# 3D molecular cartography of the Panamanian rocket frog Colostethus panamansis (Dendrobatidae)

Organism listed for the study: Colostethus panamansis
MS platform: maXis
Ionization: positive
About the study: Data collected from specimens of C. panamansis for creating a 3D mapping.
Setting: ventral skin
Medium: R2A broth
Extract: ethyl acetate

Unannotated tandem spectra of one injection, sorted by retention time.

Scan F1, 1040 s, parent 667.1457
#Ion m/z	relative abundance
622.0881	999
623.0924	174
540.0526	106
152.0759	50
478.0605	45
478.0199	42
347.9747	42
558.0554	39
496.0394	38
200.9550	36

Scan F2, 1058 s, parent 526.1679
#Ion m/z	relative abundance
152.0705	999
314.1375	518
194.0830	298
296.1320	192
260.1044	162
176.0738	114
315.1389	105
278.1128	74
386.8849	70
225.9640	69

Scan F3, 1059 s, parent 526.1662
#Ion m/z	relative abundance
152.0705	999
314.1338	331
194.0867	302
296.1274	202
278.1143	148
176.0722	109
315.1397	104
141.1184	60
218.0859	59
242.9837	59

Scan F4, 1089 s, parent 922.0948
#Ion m/z	relative abundance
922.0909	999
211.1707	66
434.6867	61
718.9897	56
619.8232	55
156.0627	51
740.9725	51
675.0251	49
644.0747	49
814.9977	49

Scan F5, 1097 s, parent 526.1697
#Ion m/z	relative abundance
152.0706	999
314.1377	536
194.0877	129
296.1259	114
176.0737	95
278.1173	84
297.1369	73
218.0908	68
153.0721	62
192.0710	55

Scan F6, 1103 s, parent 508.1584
#Ion m/z	relative abundance
296.1259	999
152.0707	489
297.1308	170
178.0896	156
205.1379	148
249.0762	125
195.1273	104
181.0789	103
278.1172	93
127.1046	91

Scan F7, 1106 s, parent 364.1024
#Ion m/z	relative abundance
152.0732	999
135.0440	189
153.0512	85
147.0666	75
110.0670	72
254.2177	72
136.0679	68
154.0623	68
186.9206	68
173.0208	59

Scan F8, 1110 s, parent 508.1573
#Ion m/z	relative abundance
296.1256	999
152.0699	723
297.1331	262
249.0692	224
444.3974	202
260.0970	189
128.0853	168
278.1106	150
166.0676	138
265.0235	135

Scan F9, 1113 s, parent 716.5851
#Ion m/z	relative abundance
575.5552	999
576.5590	504
265.2772	254
618.2120	234
577.5648	174
462.1807	109
572.1909	93
400.1723	76
284.0578	68
228.0548	67

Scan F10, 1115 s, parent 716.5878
#Ion m/z	relative abundance
575.5558	999
576.5578	462
577.5725	183
237.2464	120
618.1974	110
432.0944	87
111.1265	77
219.2281	69
280.2870	64
578.5786	56

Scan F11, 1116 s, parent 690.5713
#Ion m/z	relative abundance
549.5403	999
550.5423	339
551.5466	134
237.2442	132
109.1105	70
239.2581	68
280.2865	62
313.2938	56
111.0921	44
151.1615	43

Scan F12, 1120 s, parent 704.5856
#Ion m/z	relative abundance
563.5567	999
564.5559	524
169.1478	132
447.2171	114
214.1755	111
312.1491	107
184.1834	99
137.1410	95
221.2514	84
451.3423	78

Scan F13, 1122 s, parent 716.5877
#Ion m/z	relative abundance
575.5571	999
576.5629	569
577.5709	197
265.2778	113
280.2909	74
135.1313	54
247.2656	47
550.5620	46
95.0926	44
308.3246	43

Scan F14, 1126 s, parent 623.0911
#Ion m/z	relative abundance
623.0900	999
540.0561	935
558.0682	363
478.0345	345
394.0067	250
476.0391	205
456.0317	202
414.0171	157
416.0138	124
541.0607	117

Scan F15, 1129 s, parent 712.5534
#Ion m/z	relative abundance
575.5571	999
571.5185	124
164.0222	121
669.5026	80
237.2434	77
111.1270	59
120.9740	55
550.5339	55
280.2940	52
265.2769	52

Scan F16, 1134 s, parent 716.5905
#Ion m/z	relative abundance
575.5579	999
576.5610	387
577.5649	125
265.2781	82
280.2890	66
237.2435	59
95.0942	42
339.3206	42
149.1436	38
578.5735	37

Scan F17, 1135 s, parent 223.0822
#Ion m/z	relative abundance
209.0314	999
191.0199	625
207.0500	520
165.0380	428
109.0867	368
208.0466	303
208.0891	300
204.0956	298
193.0256	279
125.1037	225

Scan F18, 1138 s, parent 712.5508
#Ion m/z	relative abundance
575.5573	999
571.5229	127
549.5367	124
164.0233	76
237.2441	73
109.1066	73
95.0960	72
669.5024	72
712.5511	62
311.2881	53

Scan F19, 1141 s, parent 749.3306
#Ion m/z	relative abundance
749.3373	999
184.0911	87
207.1169	75
569.3214	70
301.2620	69
703.3185	65
346.2050	64
659.3501	64
231.1301	63
424.2848	58

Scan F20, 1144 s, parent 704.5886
#Ion m/z	relative abundance
563.5557	999
564.5588	362
565.5644	104
239.2588	52
294.3065	49
135.1254	40
109.1125	36
325.3046	36
95.0928	32
313.3018	31

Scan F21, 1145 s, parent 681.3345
#Ion m/z	relative abundance
681.3348	999
591.3320	186
635.3389	96
592.3348	70
589.3066	57
173.1020	53
115.0897	45
545.3098	39
254.1375	38
511.2101	37

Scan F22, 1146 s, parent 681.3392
#Ion m/z	relative abundance
681.3391	999
591.3404	184
545.3166	67
635.3284	56
592.3243	38
636.3294	29
367.2581	29
275.1401	25
369.2772	24
180.1142	24

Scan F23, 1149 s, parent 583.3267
#Ion m/z	relative abundance
583.3268	999
558.0616	79
537.3190	56
227.1535	48
475.2819	47
476.0332	47
250.1397	46
478.1675	46
328.0547	43
283.2883	41

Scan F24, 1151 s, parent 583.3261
#Ion m/z	relative abundance
583.3263	999
558.0708	120
394.0089	48
525.2809	46
184.0758	42
130.0185	39
175.0495	37
197.0722	37
277.2014	37
544.3403	35

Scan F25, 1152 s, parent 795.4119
#Ion m/z	relative abundance
795.4128	999
705.4011	118
706.4204	45
749.4243	42
703.3909	40
734.4666	39
450.3873	37
107.1029	36
141.1433	35
371.2009	33

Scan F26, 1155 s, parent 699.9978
#Ion m/z	relative abundance
563.5598	999
697.4015	491
698.4030	330
212.1842	323
341.2368	312
454.3278	291
567.4329	224
342.2422	157
455.3392	135
184.1911	130

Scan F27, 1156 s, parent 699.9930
#Ion m/z	relative abundance
697.4024	999
563.5575	858
698.4108	514
341.2365	224
205.1391	201
454.3335	195
212.1933	146
567.4280	132
213.1816	106
355.2725	86

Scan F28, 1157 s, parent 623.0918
#Ion m/z	relative abundance
540.0566	999
623.0901	871
478.0354	353
558.0699	312
476.0395	209
394.0078	203
456.0315	191
416.0097	144
414.0165	141
541.0600	119

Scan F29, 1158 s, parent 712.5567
#Ion m/z	relative abundance
575.5567	999
549.5378	215
164.0221	188
571.5182	153
712.5566	130
669.5082	110
120.9773	86
576.5579	69
550.5327	68
265.2756	64

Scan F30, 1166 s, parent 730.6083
#Ion m/z	relative abundance
589.5748	999
590.5826	418
591.5858	216
95.0949	128
135.1256	98
164.0206	95
121.1090	88
592.5894	78
564.5878	76
303.1561	75

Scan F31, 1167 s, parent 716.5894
#Ion m/z	relative abundance
575.5562	999
576.5596	392
577.5648	166
265.2745	65
237.2406	52
95.0945	47
311.2856	45
280.2897	39
339.3246	36
578.5777	35

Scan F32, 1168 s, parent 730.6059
#Ion m/z	relative abundance
589.5729	999
591.5834	431
590.5740	409
164.0218	148
590.6234	105
237.1364	77
684.5339	77
389.2966	70
173.1020	68
261.8532	68

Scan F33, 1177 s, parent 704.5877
#Ion m/z	relative abundance
563.5536	999
564.5570	466
565.5587	157
239.2583	77
325.2991	40
135.1290	38
355.0942	34
295.3042	34
325.1610	30
702.5334	29

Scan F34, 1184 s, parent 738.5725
#Ion m/z	relative abundance
164.0220	999
575.5637	759
597.5439	738
120.9779	640
695.5255	547
738.5706	542
598.5388	452
599.5632	267
696.5327	267
279.1841	265

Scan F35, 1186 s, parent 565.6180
#Ion m/z	relative abundance
282.3067	999
310.3420	683
283.3053	352
309.3630	199
299.3390	164
327.3679	146
311.3234	125
565.6216	88
281.3221	86
300.3339	74

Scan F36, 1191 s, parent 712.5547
#Ion m/z	relative abundance
575.5591	999
549.5383	272
164.0225	205
712.5554	203
571.5200	181
572.5207	172
550.5439	162
120.9765	117
237.2479	103
576.5652	102

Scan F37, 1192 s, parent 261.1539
#Ion m/z	relative abundance
261.1542	999
200.0991	127
106.0765	112
167.0935	102
153.0612	75
166.0480	74
108.0993	70
118.0842	70
165.1081	69
152.0840	62

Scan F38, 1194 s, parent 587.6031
#Ion m/z	relative abundance
587.6072	999
305.2663	144
306.2775	123
188.0463	79
179.0923	76
558.0471	65
265.1172	63
312.1162	61
305.1735	59
296.9636	59

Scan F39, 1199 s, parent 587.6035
#Ion m/z	relative abundance
587.6039	999
235.1468	80
542.3475	65
584.5805	64
315.2107	55
212.0489	54
374.3301	54
342.0811	52
538.2585	52
216.9463	51

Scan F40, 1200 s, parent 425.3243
#Ion m/z	relative abundance
425.3283	999
333.1586	215
423.1505	87
366.2266	76
381.3261	72
355.1853	69
209.0959	66
360.2941	61
150.1084	60
242.9406	60

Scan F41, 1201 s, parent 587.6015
#Ion m/z	relative abundance
587.6070	999
123.0532	110
584.9360	80
147.0226	73
355.1579	73
200.9753	69
284.1544	64
558.0674	63
393.9943	62
180.9146	61

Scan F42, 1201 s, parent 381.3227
#Ion m/z	relative abundance
381.3203	999
336.2586	720
291.1953	473
234.1363	184
279.1920	129
236.1465	126
337.2617	124
126.1016	108
180.1128	106
225.1799	98

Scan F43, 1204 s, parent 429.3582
#Ion m/z	relative abundance
429.3600	999
427.3433	177
298.1856	133
158.9782	87
181.0995	80
185.0012	67
299.1969	62
226.9723	55
131.0165	48
229.0791	45

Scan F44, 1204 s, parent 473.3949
#Ion m/z	relative abundance
473.3893	999
471.3755	388
135.0175	102
133.0025	96
216.9924	86
301.1992	84
276.2322	80
244.8936	75
189.0716	73
302.1903	71

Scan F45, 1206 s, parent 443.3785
#Ion m/z	relative abundance
443.3753	999
441.3543	72
251.0460	70
199.0104	55
136.0852	50
249.1948	46
175.0489	45
365.0436	44
312.2085	43
185.1369	42

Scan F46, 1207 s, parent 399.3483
#Ion m/z	relative abundance
399.3468	999
336.2578	146
215.1259	88
352.2359	87
343.1662	80
201.1189	78
397.3426	74
138.9066	65
352.4008	63
357.2102	60

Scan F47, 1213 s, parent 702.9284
#Ion m/z	relative abundance
226.9725	999
158.9797	226
362.9606	166
430.9510	82
294.9677	54
563.5473	28
216.9437	20
363.9675	18
355.1122	16
297.0347	16

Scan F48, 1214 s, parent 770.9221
#Ion m/z	relative abundance
226.9715	999
158.9774	184
362.9586	183
430.9597	99
294.9674	54
227.9746	44
363.9661	31
208.9126	21
431.9530	17
312.0721	16

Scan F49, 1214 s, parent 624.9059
#Ion m/z	relative abundance
622.0860	999
623.0930	215
226.9715	191
540.0560	127
216.9433	108
158.9783	103
478.0312	62
331.9833	34
476.0446	31
541.0633	30

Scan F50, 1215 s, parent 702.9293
#Ion m/z	relative abundance
226.9719	999
158.9786	163
362.9594	108
294.9668	46
227.9781	40
563.5482	40
430.9538	38
159.9809	15
251.0543	12
498.9510	11

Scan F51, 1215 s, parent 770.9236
#Ion m/z	relative abundance
226.9729	999
362.9626	267
430.9524	143
158.9771	142
294.9666	61
227.9745	48
216.9436	24
431.9587	23
228.9752	22
364.9673	20

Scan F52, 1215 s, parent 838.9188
#Ion m/z	relative abundance
226.9725	999
362.9605	394
430.9540	310
158.9776	130
498.9419	77
294.9677	71
566.9468	29
216.9428	23
363.9598	22
364.9657	22

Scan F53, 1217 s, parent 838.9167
#Ion m/z	relative abundance
226.9735	999
362.9599	395
430.9502	316
158.9814	103
294.9668	87
431.9630	41
363.9616	31
498.9470	31
432.9563	25
566.9327	24

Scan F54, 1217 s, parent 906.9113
#Ion m/z	relative abundance
226.9728	999
362.9604	666
430.9536	534
498.9510	176
566.9433	160
294.9644	104
158.9754	90
702.9255	83
227.9754	67
228.9764	37

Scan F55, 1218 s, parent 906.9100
#Ion m/z	relative abundance
226.9728	999
362.9612	455
430.9551	450
294.9666	120
498.9462	113
158.9763	89
566.9431	81
702.9281	49
363.9693	42
431.9557	36

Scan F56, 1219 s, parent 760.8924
#Ion m/z	relative abundance
226.9748	999
216.9414	540
362.9579	249
352.9299	235
158.9819	170
354.9258	160
420.9210	145
218.9389	105
282.9984	59
472.9469	52

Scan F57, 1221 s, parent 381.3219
#Ion m/z	relative abundance
381.3210	999
336.2597	648
291.1952	337
234.1334	232
279.1996	199
337.2620	190
225.1786	121
126.1035	115
180.1140	88
236.1547	88

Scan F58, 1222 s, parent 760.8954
#Ion m/z	relative abundance
226.9739	999
216.9418	294
352.9301	179
158.9763	127
362.9594	111
218.9429	86
420.9352	68
354.9206	58
422.9237	48
430.9598	45

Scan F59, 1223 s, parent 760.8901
#Ion m/z	relative abundance
226.9716	999
216.9400	317
158.9785	209
352.9326	144
218.9401	127
420.9252	124
362.9573	99
294.9709	92
488.9206	58
354.9329	47

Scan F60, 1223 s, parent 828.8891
#Ion m/z	relative abundance
226.9714	999
216.9437	685
352.9308	347
420.9248	251
362.9565	222
430.9491	186
760.5693	179
218.9372	168
294.9715	161
284.9346	128

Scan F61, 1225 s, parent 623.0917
#Ion m/z	relative abundance
540.0559	999
623.0880	978
478.0326	354
558.0693	293
456.0297	264
226.9729	236
476.0414	225
394.0149	177
158.9778	156
416.0093	153

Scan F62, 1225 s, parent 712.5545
#Ion m/z	relative abundance
549.5372	999
164.0236	926
571.5263	635
575.5506	567
712.5609	535
120.9784	359
669.5067	312
226.9775	289
550.5474	230
572.5314	188

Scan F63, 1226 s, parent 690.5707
#Ion m/z	relative abundance
549.5364	999
550.5430	284
551.5568	105
226.9734	81
237.2448	78
216.9410	52
239.2605	49
121.1133	48
158.9810	47
109.1075	43

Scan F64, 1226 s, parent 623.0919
#Ion m/z	relative abundance
623.0906	999
540.0568	681
558.0659	252
478.0341	219
394.0085	213
476.0399	206
456.0257	170
416.0104	135
331.9895	98
414.0069	91

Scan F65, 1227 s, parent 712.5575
#Ion m/z	relative abundance
575.5614	999
164.0249	531
120.9751	399
571.5274	385
712.5616	377
549.5331	310
669.5029	293
550.5458	280
265.2748	163
551.5453	143

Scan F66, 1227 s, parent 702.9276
#Ion m/z	relative abundance
563.5533	999
564.5585	347
226.9696	255
123.1281	130
341.2310	117
294.3055	111
565.5477	63
362.9651	55
232.9235	55
140.0765	54

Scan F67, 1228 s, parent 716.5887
#Ion m/z	relative abundance
575.5576	999
576.5577	350
577.5733	223
265.2751	127
578.5811	75
237.2426	57
135.1303	45
121.1109	42
572.5344	41
164.0205	39

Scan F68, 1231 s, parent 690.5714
#Ion m/z	relative abundance
549.5375	999
550.5447	356
551.5467	130
311.2869	79
237.2402	75
239.2577	59
135.1282	55
280.2890	54
219.2289	49
282.3083	41

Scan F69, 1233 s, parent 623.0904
#Ion m/z	relative abundance
623.0917	999
540.0557	850
478.0345	334
558.0713	256
476.0391	197
394.0096	184
456.0270	168
331.9846	140
414.0146	124
416.0116	110

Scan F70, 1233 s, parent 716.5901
#Ion m/z	relative abundance
575.5551	999
576.5565	494
577.5756	336
578.5829	130
265.2854	120
237.2383	115
666.9341	90
482.3312	89
537.0999	89
121.1095	82

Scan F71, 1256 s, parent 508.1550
#Ion m/z	relative abundance
296.1250	999
152.0710	270
297.1394	206
205.1390	167
260.1021	149
383.1395	126
387.4192	125
97.0413	122
267.9569	119
344.0546	107
